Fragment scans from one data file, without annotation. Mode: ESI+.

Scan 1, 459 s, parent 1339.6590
|| m/z || Int. ||
|| 279.110 || 8 ||
|| 293.123 || 8 ||
|| 451.324 || 6 ||
|| 469.332 || 14 ||
|| 487.342 || 37 ||
|| 505.353 || 8 ||
|| 633.406 || 8 ||
|| 637.392 || 6 ||
|| 651.412 || 36 ||
|| 783.458 || 26 ||
|| 797.475 || 17 ||
|| 915.504 || 9 ||
|| 929.513 || 24 ||
|| 1061.563 || 20 ||
|| 1075.572 || 14 ||
|| 1207.624 || 36 ||
|| 1339.661 || 100 ||

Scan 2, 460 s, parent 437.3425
|| m/z || Int. ||
|| 437.343 || 100 ||

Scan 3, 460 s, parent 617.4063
|| m/z || Int. ||
|| 617.407 || 100 ||

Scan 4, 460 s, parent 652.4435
|| m/z || Int. ||
|| 652.444 || 100 ||

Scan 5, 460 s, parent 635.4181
|| m/z || Int. ||
|| 635.418 || 100 ||

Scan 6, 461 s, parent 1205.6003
|| m/z || Int. ||
|| 1205.599 || 100 ||

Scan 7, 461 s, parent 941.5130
|| m/z || Int. ||
|| 941.511 || 100 ||

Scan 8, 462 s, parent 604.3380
|| m/z || Int. ||
|| 604.337 || 100 ||

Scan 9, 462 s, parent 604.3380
|| m/z || Int. ||
|| 73.029 || 57 ||
|| 604.339 || 100 ||

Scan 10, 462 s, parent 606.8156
|| m/z || Int. ||
|| 606.815 || 100 ||

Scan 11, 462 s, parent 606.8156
|| m/z || Int. ||
|| 606.814 || 100 ||

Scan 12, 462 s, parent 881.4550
|| m/z || Int. ||
|| 881.456 || 100 ||
